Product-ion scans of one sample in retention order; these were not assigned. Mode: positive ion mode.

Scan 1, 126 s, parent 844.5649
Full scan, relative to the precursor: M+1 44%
44.968 Th / 4, 86.101 Th / 9, 184.077 Th / 17, 699.551 Th / 17, 703.586 Th / 28, 785.500 Th / 17, 822.590 Th / 9, 840.685 Th / 24, 841.961 Th / 9, 844.573 Th / 100

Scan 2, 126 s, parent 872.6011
96.033 Th / 6, 162.970 Th / 6, 184.076 Th / 6, 291.039 Th / 6, 299.805 Th / 6, 703.586 Th / 19, 785.492 Th / 13, 813.530 Th / 25, 844.569 Th / 25, 872.603 Th / 100

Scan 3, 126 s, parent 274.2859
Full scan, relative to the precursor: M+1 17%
43.054 Th / 5, 44.051 Th / 13, 57.070 Th / 10, 58.068 Th / 5, 71.087 Th / 4, 85.107 Th / 3, 212.245 Th / 100, 230.257 Th / 6, 256.277 Th / 4, 274.284 Th / 16

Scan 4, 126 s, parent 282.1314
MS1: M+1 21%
59.051 Th / 6, 133.051 Th / 6, 150.086 Th / 100, 212.249 Th / 27, 223.981 Th / 8, 274.282 Th / 8

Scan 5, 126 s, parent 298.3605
43.055 Th / 3, 61.012 Th / 6, 74.098 Th / 5, 75.028 Th / 6, 97.030 Th / 3, 103.077 Th / 3, 119.036 Th / 3, 136.067 Th / 100, 150.089 Th / 5, 298.359 Th / 36

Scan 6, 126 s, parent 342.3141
57.059 Th / 7, 62.063 Th / 14, 95.085 Th / 7, 97.099 Th / 7, 99.064 Th / 7, 128.070 Th / 7, 136.067 Th / 21, 237.149 Th / 7, 282.292 Th / 100, 342.311 Th / 14

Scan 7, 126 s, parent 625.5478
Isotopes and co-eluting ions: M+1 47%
81.076 Th / 6, 119.088 Th / 9, 121.104 Th / 6, 133.101 Th / 6, 203.182 Th / 6, 265.266 Th / 6, 269.233 Th / 9, 282.292 Th / 6, 339.298 Th / 27, 625.549 Th / 100

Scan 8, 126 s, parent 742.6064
45.975 Th / 5, 71.078 Th / 9, 184.085 Th / 100, 339.298 Th / 14, 511.834 Th / 9, 599.533 Th / 14, 601.541 Th / 99, 625.528 Th / 19, 683.442 Th / 28, 724.533 Th / 9

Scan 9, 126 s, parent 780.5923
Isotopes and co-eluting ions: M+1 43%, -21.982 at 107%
184.081 Th / 61, 780.592 Th / 100

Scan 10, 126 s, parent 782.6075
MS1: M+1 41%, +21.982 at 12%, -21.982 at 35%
184.081 Th / 61, 780.588 Th / 16, 782.603 Th / 100

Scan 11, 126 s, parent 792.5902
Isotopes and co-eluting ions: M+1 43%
184.079 Th / 31, 651.565 Th / 22, 782.607 Th / 100, 792.582 Th / 16

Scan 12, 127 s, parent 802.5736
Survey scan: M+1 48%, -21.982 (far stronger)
86.100 Th / 3, 184.076 Th / 15, 185.089 Th / 2, 597.494 Th / 2, 619.493 Th / 9, 650.561 Th / 4, 651.557 Th / 27, 743.498 Th / 18, 792.594 Th / 14, 802.568 Th / 100

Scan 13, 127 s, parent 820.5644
86.100 Th / 10, 184.081 Th / 82, 262.062 Th / 10, 505.036 Th / 10, 538.335 Th / 10, 619.504 Th / 10, 679.597 Th / 85, 743.494 Th / 20, 761.474 Th / 28, 802.572 Th / 100

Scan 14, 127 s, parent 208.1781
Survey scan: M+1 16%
57.035 Th / 6, 59.054 Th / 13, 82.068 Th / 19, 86.069 Th / 13, 110.063 Th / 13, 123.069 Th / 13, 178.133 Th / 13, 192.144 Th / 54, 193.156 Th / 35, 208.180 Th / 100

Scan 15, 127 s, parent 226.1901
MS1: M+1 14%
43.055 Th / 33, 55.055 Th / 56, 57.071 Th / 46, 67.055 Th / 67, 69.074 Th / 74, 79.057 Th / 67, 81.070 Th / 77, 83.089 Th / 61, 93.073 Th / 100, 95.090 Th / 75

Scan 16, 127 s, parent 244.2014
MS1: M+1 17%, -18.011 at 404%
55.056 Th / 51, 67.056 Th / 50, 69.070 Th / 56, 81.072 Th / 80, 83.087 Th / 100, 95.088 Th / 68, 97.103 Th / 60, 107.087 Th / 49, 163.151 Th / 40, 180.180 Th / 49

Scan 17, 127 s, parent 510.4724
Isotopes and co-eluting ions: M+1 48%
60.046 Th / 21, 83.089 Th / 11, 84.091 Th / 11, 85.032 Th / 21, 95.079 Th / 11, 120.888 Th / 11, 212.251 Th / 32, 339.319 Th / 21, 459.203 Th / 21, 510.474 Th / 100

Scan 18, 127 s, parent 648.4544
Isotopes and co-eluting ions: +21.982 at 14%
40.931 Th / 7, 76.085 Th / 7, 125.002 Th / 7, 184.083 Th / 100, 228.828 Th / 7, 246.127 Th / 7, 270.307 Th / 7, 289.126 Th / 7, 312.137 Th / 7, 510.470 Th / 21

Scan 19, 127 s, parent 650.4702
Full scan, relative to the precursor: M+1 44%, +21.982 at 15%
172.137 Th / 4, 184.081 Th / 100, 650.467 Th / 42

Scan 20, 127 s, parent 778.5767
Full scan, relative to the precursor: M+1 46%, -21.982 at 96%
184.081 Th / 69, 637.543 Th / 2, 778.575 Th / 100

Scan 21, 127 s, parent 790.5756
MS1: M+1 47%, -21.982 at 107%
184.079 Th / 16, 649.546 Th / 100, 778.571 Th / 29, 790.577 Th / 14

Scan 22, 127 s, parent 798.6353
136.065 Th / 3, 184.079 Th / 46, 649.543 Th / 100, 739.503 Th / 5, 790.573 Th / 15, 798.631 Th / 60

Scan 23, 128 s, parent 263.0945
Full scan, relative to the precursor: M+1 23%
58.995 Th / 21, 67.033 Th / 11, 70.030 Th / 11, 86.009 Th / 43, 100.026 Th / 32, 130.068 Th / 21, 132.016 Th / 100, 158.087 Th / 43, 174.047 Th / 70, 190.067 Th / 21

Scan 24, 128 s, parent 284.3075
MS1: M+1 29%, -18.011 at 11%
44.051 Th / 13, 58.069 Th / 13, 73.028 Th / 13, 109.104 Th / 13, 132.014 Th / 20, 136.065 Th / 100, 149.067 Th / 13, 150.081 Th / 13, 211.080 Th / 13, 266.292 Th / 55

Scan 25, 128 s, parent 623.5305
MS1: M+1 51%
69.076 Th / 7, 83.086 Th / 7, 95.084 Th / 22, 184.083 Th / 14, 185.082 Th / 14, 266.299 Th / 14, 284.346 Th / 14, 339.304 Th / 56, 485.793 Th / 14, 623.529 Th / 100

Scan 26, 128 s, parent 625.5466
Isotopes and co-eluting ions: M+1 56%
69.073 Th / 8, 79.059 Th / 8, 81.072 Th / 8, 85.105 Th / 8, 173.142 Th / 12, 203.184 Th / 16, 265.268 Th / 16, 339.298 Th / 63, 623.522 Th / 16, 625.542 Th / 100

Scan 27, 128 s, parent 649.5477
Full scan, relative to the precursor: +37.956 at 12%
51.919 Th / 28, 89.046 Th / 14, 105.052 Th / 14, 121.103 Th / 14, 133.092 Th / 14, 184.077 Th / 43, 185.084 Th / 43, 339.298 Th / 57, 625.538 Th / 100, 649.550 Th / 71

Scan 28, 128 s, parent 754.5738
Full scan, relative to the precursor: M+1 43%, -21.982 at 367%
184.079 Th / 62, 695.483 Th / 2, 754.575 Th / 100

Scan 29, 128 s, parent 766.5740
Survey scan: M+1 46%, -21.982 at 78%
184.081 Th / 7, 339.304 Th / 3, 625.545 Th / 100, 754.568 Th / 15, 766.567 Th / 9

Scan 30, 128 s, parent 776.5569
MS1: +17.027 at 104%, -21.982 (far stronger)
184.077 Th / 31, 339.306 Th / 3, 625.549 Th / 100, 635.536 Th / 7, 766.567 Th / 16

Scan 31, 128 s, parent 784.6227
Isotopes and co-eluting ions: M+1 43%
184.079 Th / 60, 784.621 Th / 100

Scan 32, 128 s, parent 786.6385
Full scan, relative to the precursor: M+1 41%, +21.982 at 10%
184.081 Th / 56, 784.617 Th / 9, 786.634 Th / 100

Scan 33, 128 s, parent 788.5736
184.081 Th / 41, 185.080 Th / 7, 786.634 Th / 100

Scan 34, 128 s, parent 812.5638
184.081 Th / 54, 185.089 Th / 6, 186.089 Th / 3, 647.542 Th / 6, 754.560 Th / 3, 788.638 Th / 100

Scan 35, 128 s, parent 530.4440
44.050 Th / 11, 57.072 Th / 22, 62.061 Th / 22, 71.088 Th / 33, 212.247 Th / 56, 230.257 Th / 44, 256.272 Th / 22, 257.286 Th / 22, 513.403 Th / 22, 530.444 Th / 100

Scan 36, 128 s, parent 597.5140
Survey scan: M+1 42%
81.072 Th / 15, 83.089 Th / 15, 121.100 Th / 15, 129.076 Th / 15, 135.121 Th / 15, 237.222 Th / 23, 311.282 Th / 38, 477.534 Th / 15, 530.480 Th / 15, 597.515 Th / 100

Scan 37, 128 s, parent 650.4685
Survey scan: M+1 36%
86.102 Th / 5, 184.079 Th / 100, 597.522 Th / 5, 650.461 Th / 40

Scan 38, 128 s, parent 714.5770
54.891 Th / 7, 184.081 Th / 100, 234.258 Th / 7, 323.929 Th / 7, 329.130 Th / 7, 330.922 Th / 7, 355.348 Th / 7, 573.522 Th / 82, 655.445 Th / 15, 702.551 Th / 56

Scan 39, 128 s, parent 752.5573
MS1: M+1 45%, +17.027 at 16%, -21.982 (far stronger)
184.078 Th / 45, 569.473 Th / 3, 611.537 Th / 8, 693.472 Th / 9, 752.554 Th / 100

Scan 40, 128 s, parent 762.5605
184.081 Th / 100, 185.084 Th / 27, 186.085 Th / 14, 621.514 Th / 65, 752.558 Th / 36

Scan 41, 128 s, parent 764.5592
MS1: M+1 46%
184.081 Th / 6, 339.309 Th / 3, 621.524 Th / 5, 623.533 Th / 100, 762.623 Th / 17

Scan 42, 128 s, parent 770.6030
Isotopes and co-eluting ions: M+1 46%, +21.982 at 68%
184.079 Th / 100, 623.530 Th / 94, 629.566 Th / 9, 711.485 Th / 10, 760.614 Th / 4, 764.553 Th / 8

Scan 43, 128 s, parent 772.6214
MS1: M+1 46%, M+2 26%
184.079 Th / 80, 770.596 Th / 6, 772.614 Th / 100

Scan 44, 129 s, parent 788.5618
184.079 Th / 100, 185.080 Th / 18, 186.091 Th / 6, 647.532 Th / 6, 772.622 Th / 81

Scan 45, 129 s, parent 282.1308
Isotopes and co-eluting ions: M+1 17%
48.073 Th / 6, 70.067 Th / 5, 73.030 Th / 6, 136.070 Th / 11, 148.075 Th / 11, 150.083 Th / 100, 164.037 Th / 5, 166.134 Th / 5, 223.988 Th / 17, 237.090 Th / 6

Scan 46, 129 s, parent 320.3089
58.066 Th / 28, 60.047 Th / 14, 83.090 Th / 14, 88.060 Th / 14, 91.059 Th / 100, 130.064 Th / 14, 150.081 Th / 42, 173.077 Th / 14, 228.240 Th / 70, 320.310 Th / 93

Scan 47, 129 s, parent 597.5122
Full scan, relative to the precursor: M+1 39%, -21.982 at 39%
67.059 Th / 26, 107.090 Th / 26, 109.104 Th / 39, 119.084 Th / 26, 161.138 Th / 26, 203.184 Th / 26, 311.269 Th / 100, 311.381 Th / 26, 320.307 Th / 26, 365.282 Th / 39

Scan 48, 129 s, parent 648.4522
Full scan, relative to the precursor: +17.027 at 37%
71.068 Th / 8, 184.076 Th / 100, 311.272 Th / 8, 354.863 Th / 8, 397.177 Th / 7, 507.408 Th / 15, 538.019 Th / 8, 597.505 Th / 23, 642.432 Th / 8, 648.451 Th / 53

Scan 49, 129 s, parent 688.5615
86.102 Th / 5, 169.893 Th / 5, 184.078 Th / 75, 237.235 Th / 5, 246.162 Th / 5, 255.317 Th / 5, 431.103 Th / 10, 547.494 Th / 100, 648.459 Th / 10, 685.446 Th / 10

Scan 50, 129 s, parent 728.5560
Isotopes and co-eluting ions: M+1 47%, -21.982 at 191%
184.079 Th / 100, 728.560 Th / 92

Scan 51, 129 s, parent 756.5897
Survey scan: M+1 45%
184.079 Th / 79, 756.589 Th / 100

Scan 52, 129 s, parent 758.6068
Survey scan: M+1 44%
184.079 Th / 100, 758.604 Th / 94

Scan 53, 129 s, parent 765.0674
184.081 Th / 29, 758.600 Th / 100

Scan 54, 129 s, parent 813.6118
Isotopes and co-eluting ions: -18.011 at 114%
184.079 Th / 81, 185.086 Th / 30, 472.541 Th / 20, 622.492 Th / 20, 623.242 Th / 20, 623.537 Th / 71, 624.534 Th / 100, 733.572 Th / 20, 765.059 Th / 50, 765.580 Th / 30

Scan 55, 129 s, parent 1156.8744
78.029 Th / 25, 184.072 Th / 25, 224.063 Th / 25, 226.826 Th / 25, 246.273 Th / 25, 250.021 Th / 25, 733.580 Th / 50, 754.537 Th / 50, 813.638 Th / 75, 1156.858 Th / 100

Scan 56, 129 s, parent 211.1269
54.055 Th / 3, 81.048 Th / 100, 107.068 Th / 7, 122.075 Th / 43, 123.088 Th / 7, 127.056 Th / 7, 139.105 Th / 32, 165.121 Th / 22, 169.076 Th / 7, 211.129 Th / 22

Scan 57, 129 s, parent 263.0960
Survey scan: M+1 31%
58.995 Th / 7, 81.046 Th / 11, 86.008 Th / 100, 100.026 Th / 7, 130.069 Th / 18, 132.014 Th / 68, 158.089 Th / 14, 159.103 Th / 11, 174.042 Th / 79, 176.056 Th / 14

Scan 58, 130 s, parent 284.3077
44.048 Th / 7, 60.080 Th / 14, 69.076 Th / 7, 73.027 Th / 7, 81.074 Th / 7, 95.088 Th / 28, 132.085 Th / 14, 136.064 Th / 100, 174.040 Th / 14, 266.288 Th / 62

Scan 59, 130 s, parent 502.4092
60.081 Th / 9, 67.052 Th / 9, 81.074 Th / 9, 85.035 Th / 9, 91.886 Th / 9, 93.072 Th / 9, 107.089 Th / 9, 284.329 Th / 17, 313.288 Th / 17, 502.409 Th / 100

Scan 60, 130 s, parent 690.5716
60.078 Th / 3, 85.032 Th / 3, 90.121 Th / 3, 124.997 Th / 6, 148.827 Th / 3, 173.970 Th / 3, 184.079 Th / 100, 185.074 Th / 3, 251.750 Th / 3, 549.512 Th / 39

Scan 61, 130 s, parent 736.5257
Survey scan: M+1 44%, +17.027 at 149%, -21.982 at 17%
184.078 Th / 24, 185.078 Th / 8, 186.087 Th / 6, 311.272 Th / 7, 595.500 Th / 100

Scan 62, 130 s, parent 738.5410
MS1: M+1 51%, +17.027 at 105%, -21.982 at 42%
311.269 Th / 6, 595.497 Th / 11, 597.515 Th / 100, 736.605 Th / 4

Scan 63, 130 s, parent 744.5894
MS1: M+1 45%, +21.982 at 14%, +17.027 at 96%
184.081 Th / 100, 599.526 Th / 3, 603.563 Th / 6, 744.587 Th / 99

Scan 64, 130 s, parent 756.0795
184.079 Th / 100, 603.563 Th / 3, 744.587 Th / 36

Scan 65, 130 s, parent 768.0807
86.099 Th / 4, 184.079 Th / 34, 625.549 Th / 4, 626.548 Th / 11, 627.547 Th / 20, 696.506 Th / 5, 709.447 Th / 18, 755.580 Th / 12, 756.584 Th / 100

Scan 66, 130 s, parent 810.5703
184.078 Th / 100, 185.080 Th / 20, 262.057 Th / 44, 626.541 Th / 20, 627.551 Th / 30, 709.466 Th / 15, 730.591 Th / 15, 751.544 Th / 10, 752.535 Th / 10, 768.545 Th / 51

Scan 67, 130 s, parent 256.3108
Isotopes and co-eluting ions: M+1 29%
58.070 Th / 9, 60.084 Th / 27, 83.058 Th / 9, 91.058 Th / 9, 93.073 Th / 9, 109.036 Th / 9, 119.841 Th / 9, 134.986 Th / 9, 192.159 Th / 9, 256.313 Th / 100

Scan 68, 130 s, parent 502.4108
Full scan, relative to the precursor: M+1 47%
60.083 Th / 67, 67.053 Th / 33, 69.070 Th / 33, 75.110 Th / 33, 81.071 Th / 33, 85.028 Th / 100, 105.052 Th / 33, 256.315 Th / 67, 287.106 Th / 67, 443.331 Th / 67

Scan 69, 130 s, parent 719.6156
184.079 Th / 100, 185.082 Th / 11

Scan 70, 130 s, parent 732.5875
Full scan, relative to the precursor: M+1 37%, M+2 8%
184.079 Th / 100, 730.572 Th / 6, 732.587 Th / 75

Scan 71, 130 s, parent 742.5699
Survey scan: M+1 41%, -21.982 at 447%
184.079 Th / 47, 732.587 Th / 100

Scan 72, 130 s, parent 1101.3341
154.888 Th / 5, 184.083 Th / 16, 601.534 Th / 100, 683.453 Th / 16, 732.602 Th / 10, 742.568 Th / 60, 752.531 Th / 10, 754.533 Th / 16, 803.109 Th / 10, 904.089 Th / 10

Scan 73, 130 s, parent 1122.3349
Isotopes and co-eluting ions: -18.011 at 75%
165.795 Th / 10, 730.576 Th / 20, 732.583 Th / 20, 733.599 Th / 20, 755.576 Th / 20, 768.495 Th / 20, 971.623 Th / 20, 1101.308 Th / 30, 1101.826 Th / 20, 1122.339 Th / 100

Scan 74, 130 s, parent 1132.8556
704.552 Th / 50, 730.572 Th / 50, 752.543 Th / 100, 753.545 Th / 75, 754.591 Th / 50, 780.561 Th / 75, 845.636 Th / 50, 1122.386 Th / 75, 1122.876 Th / 50, 1132.868 Th / 75

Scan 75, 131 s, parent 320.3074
40.050 Th / 14, 58.068 Th / 43, 91.059 Th / 86, 96.087 Th / 14, 120.845 Th / 14, 183.177 Th / 14, 186.191 Th / 14, 228.242 Th / 100, 236.124 Th / 14, 284.299 Th / 28

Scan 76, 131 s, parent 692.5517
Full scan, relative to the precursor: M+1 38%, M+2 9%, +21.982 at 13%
184.080 Th / 100, 692.552 Th / 48

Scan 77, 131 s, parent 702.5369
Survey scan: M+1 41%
184.080 Th / 100, 692.552 Th / 9, 702.537 Th / 45

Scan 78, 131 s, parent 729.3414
184.080 Th / 67, 718.566 Th / 100

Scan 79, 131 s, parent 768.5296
146.986 Th / 5, 162.965 Th / 7, 184.084 Th / 18, 626.549 Th / 7, 627.552 Th / 44, 670.488 Th / 7, 709.456 Th / 36, 729.552 Th / 38, 754.554 Th / 5, 768.539 Th / 100

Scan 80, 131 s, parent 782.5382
184.080 Th / 100, 185.082 Th / 6, 262.060 Th / 18, 599.534 Th / 4, 627.562 Th / 8, 641.549 Th / 4, 709.452 Th / 7, 723.510 Th / 16, 768.527 Th / 22

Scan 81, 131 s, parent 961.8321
184.084 Th / 27, 218.825 Th / 5, 262.056 Th / 9, 283.155 Th / 5, 371.291 Th / 5, 476.331 Th / 5, 641.557 Th / 14, 723.521 Th / 14, 732.588 Th / 9, 782.601 Th / 100

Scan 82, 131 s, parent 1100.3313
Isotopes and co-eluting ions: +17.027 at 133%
132.066 Th / 50, 340.035 Th / 50, 437.060 Th / 50, 717.549 Th / 50, 718.559 Th / 50, 726.526 Th / 100, 727.515 Th / 50, 742.530 Th / 100, 752.528 Th / 50, 770.589 Th / 100

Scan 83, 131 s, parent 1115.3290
56.065 Th / 19, 73.959 Th / 19, 307.882 Th / 19, 349.775 Th / 19, 378.847 Th / 19, 404.996 Th / 19, 465.138 Th / 19, 556.045 Th / 19, 1100.811 Th / 38, 1115.323 Th / 100

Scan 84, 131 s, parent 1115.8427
149.191 Th / 15, 155.018 Th / 8, 171.835 Th / 8, 200.847 Th / 8, 263.792 Th / 8, 270.844 Th / 8, 442.284 Th / 15, 726.575 Th / 15, 1047.801 Th / 15, 1115.844 Th / 100

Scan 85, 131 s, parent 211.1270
54.036 Th / 6, 59.062 Th / 5, 81.047 Th / 100, 107.066 Th / 5, 122.073 Th / 55, 123.080 Th / 6, 139.100 Th / 44, 149.086 Th / 5, 165.121 Th / 38, 211.127 Th / 25

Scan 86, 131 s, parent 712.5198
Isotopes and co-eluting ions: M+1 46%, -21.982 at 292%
81.045 Th / 3, 184.080 Th / 6, 211.125 Th / 3, 285.255 Th / 10, 361.286 Th / 3, 529.455 Th / 3, 571.491 Th / 100, 653.443 Th / 6, 712.521 Th / 29

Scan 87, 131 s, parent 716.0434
184.080 Th / 22, 575.530 Th / 100

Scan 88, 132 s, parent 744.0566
184.076 Th / 100, 575.533 Th / 37, 602.546 Th / 10, 603.560 Th / 88, 684.417 Th / 6, 685.451 Th / 9, 716.560 Th / 8

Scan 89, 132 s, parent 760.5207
184.080 Th / 100, 185.080 Th / 4

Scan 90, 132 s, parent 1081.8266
184.084 Th / 35, 704.549 Th / 3, 760.619 Th / 100

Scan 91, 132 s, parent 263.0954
58.998 Th / 7, 86.008 Th / 74, 100.029 Th / 12, 117.061 Th / 7, 118.071 Th / 7, 130.071 Th / 32, 132.016 Th / 79, 158.086 Th / 26, 174.042 Th / 100, 176.061 Th / 18

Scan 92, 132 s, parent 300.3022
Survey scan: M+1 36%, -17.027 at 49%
45.030 Th / 20, 57.071 Th / 20, 60.081 Th / 20, 89.065 Th / 60, 130.073 Th / 40, 132.106 Th / 60, 136.064 Th / 100, 138.058 Th / 40, 159.098 Th / 40, 174.048 Th / 60

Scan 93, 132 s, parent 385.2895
57.071 Th / 67, 67.055 Th / 100, 79.062 Th / 67, 81.071 Th / 100, 86.099 Th / 67, 91.056 Th / 100, 93.079 Th / 100, 105.073 Th / 67, 293.189 Th / 100, 300.299 Th / 100

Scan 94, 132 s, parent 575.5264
67.055 Th / 4, 81.073 Th / 10, 95.087 Th / 6, 97.103 Th / 10, 111.120 Th / 6, 121.102 Th / 6, 237.229 Th / 8, 265.259 Th / 8, 386.293 Th / 8, 575.526 Th / 100

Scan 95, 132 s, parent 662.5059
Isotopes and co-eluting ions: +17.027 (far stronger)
161.863 Th / 7, 184.076 Th / 52, 189.928 Th / 7, 237.205 Th / 7, 244.277 Th / 7, 259.059 Th / 7, 265.259 Th / 7, 279.224 Th / 7, 521.481 Th / 56, 575.526 Th / 100

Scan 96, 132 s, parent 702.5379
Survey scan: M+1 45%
184.082 Th / 100, 561.513 Th / 4, 702.536 Th / 50

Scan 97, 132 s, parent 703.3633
184.080 Th / 100, 185.082 Th / 13, 561.523 Th / 4, 562.526 Th / 5

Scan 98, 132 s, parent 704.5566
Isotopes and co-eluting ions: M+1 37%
184.080 Th / 100, 704.553 Th / 54

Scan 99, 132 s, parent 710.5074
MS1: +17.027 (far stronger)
184.080 Th / 69, 704.553 Th / 100

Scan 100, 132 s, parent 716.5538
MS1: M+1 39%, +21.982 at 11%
184.080 Th / 5, 575.530 Th / 100

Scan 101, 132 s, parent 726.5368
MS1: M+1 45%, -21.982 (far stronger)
86.099 Th / 3, 146.984 Th / 3, 184.082 Th / 1, 521.472 Th / 2, 543.461 Th / 5, 575.530 Th / 24, 667.464 Th / 18, 716.548 Th / 1, 726.537 Th / 100

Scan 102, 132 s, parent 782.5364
184.080 Th / 34, 262.060 Th / 20, 543.464 Th / 9, 641.546 Th / 4, 667.467 Th / 23, 723.513 Th / 6, 726.541 Th / 100

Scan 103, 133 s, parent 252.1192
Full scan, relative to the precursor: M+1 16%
99.049 Th / 3, 117.059 Th / 3, 136.067 Th / 100, 196.066 Th / 3

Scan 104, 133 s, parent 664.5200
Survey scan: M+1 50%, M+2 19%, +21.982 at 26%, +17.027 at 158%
86.098 Th / 6, 117.059 Th / 4, 136.071 Th / 14, 184.082 Th / 100, 496.073 Th / 4, 523.479 Th / 6, 608.424 Th / 8, 664.511 Th / 31

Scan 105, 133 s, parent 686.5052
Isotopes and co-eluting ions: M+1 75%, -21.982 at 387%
104.110 Th / 13, 147.039 Th / 13, 184.082 Th / 100, 216.178 Th / 13, 221.090 Th / 13, 343.027 Th / 26, 429.110 Th / 26, 431.092 Th / 39, 545.488 Th / 79, 664.519 Th / 81

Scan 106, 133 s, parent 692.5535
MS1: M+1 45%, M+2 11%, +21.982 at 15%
184.080 Th / 100, 692.552 Th / 47

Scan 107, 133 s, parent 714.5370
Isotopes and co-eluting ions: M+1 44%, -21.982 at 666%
184.080 Th / 44, 531.462 Th / 4, 573.509 Th / 100, 655.453 Th / 6, 692.552 Th / 83, 714.533 Th / 29

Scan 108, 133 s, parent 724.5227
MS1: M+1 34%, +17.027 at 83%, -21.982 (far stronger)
184.078 Th / 20, 185.092 Th / 8, 450.321 Th / 11, 531.462 Th / 8, 541.435 Th / 8, 573.509 Th / 74, 655.453 Th / 11, 665.439 Th / 21, 714.526 Th / 50, 724.523 Th / 100

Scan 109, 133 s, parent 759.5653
86.099 Th / 4, 184.082 Th / 100, 185.080 Th / 12

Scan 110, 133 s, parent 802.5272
184.082 Th / 31, 685.211 Th / 4, 701.542 Th / 4, 704.560 Th / 7, 717.523 Th / 4, 726.571 Th / 4, 784.583 Th / 7, 786.632 Th / 100

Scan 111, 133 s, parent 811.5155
86.096 Th / 4, 95.904 Th / 4, 131.007 Th / 4, 184.085 Th / 18, 262.062 Th / 18, 263.060 Th / 9, 726.541 Th / 100, 784.595 Th / 9, 793.616 Th / 9, 802.513 Th / 9

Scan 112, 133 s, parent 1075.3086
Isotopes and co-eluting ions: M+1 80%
77.931 Th / 25, 129.951 Th / 25, 177.040 Th / 25, 184.082 Th / 25, 195.881 Th / 25, 203.202 Th / 25, 301.350 Th / 25, 700.511 Th / 50, 726.529 Th / 100, 811.624 Th / 100

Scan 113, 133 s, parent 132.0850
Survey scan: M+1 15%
41.038 Th / 33, 43.057 Th / 33, 54.047 Th / 33, 57.033 Th / 33, 62.932 Th / 100, 68.052 Th / 67, 77.044 Th / 67, 86.102 Th / 100, 115.058 Th / 67, 117.065 Th / 67

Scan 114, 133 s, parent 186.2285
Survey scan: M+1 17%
40.015 Th / 25, 41.042 Th / 50, 43.055 Th / 100, 51.922 Th / 25, 57.070 Th / 75, 69.068 Th / 25, 71.087 Th / 50, 74.101 Th / 25, 82.070 Th / 25, 168.070 Th / 50

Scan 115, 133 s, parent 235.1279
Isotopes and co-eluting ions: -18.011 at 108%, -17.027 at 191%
70.066 Th / 46, 82.053 Th / 24, 83.064 Th / 9, 98.063 Th / 9, 110.073 Th / 100, 156.078 Th / 9, 162.106 Th / 14, 166.061 Th / 14, 207.127 Th / 9, 235.128 Th / 34

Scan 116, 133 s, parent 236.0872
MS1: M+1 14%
41.040 Th / 33, 45.035 Th / 33, 70.067 Th / 67, 83.063 Th / 33, 87.042 Th / 33, 90.020 Th / 33, 121.051 Th / 67, 123.071 Th / 67, 136.067 Th / 100, 148.062 Th / 67

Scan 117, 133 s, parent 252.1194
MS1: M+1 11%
136.067 Th / 100

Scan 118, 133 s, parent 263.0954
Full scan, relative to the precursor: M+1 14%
58.996 Th / 12, 86.008 Th / 100, 100.026 Th / 15, 117.061 Th / 6, 130.069 Th / 32, 132.016 Th / 98, 136.064 Th / 42, 158.088 Th / 26, 174.042 Th / 82, 176.058 Th / 17

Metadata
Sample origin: Homo sapiens
MS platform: ABI Sciex 6600 TripleTOF
Strain: MCF-7
Material: breast cancer cells
Genotype: YEATS6 knockdown
Sample: sample source: MCF-7 cell; chromatography: Reversed phase; ACQUITY UPLC BEH Amide (100 x 2.1mm,1.7um)
Dataset: Untargeted metabolomic profile in control and YEATS4 knockdown MCF-7 cells
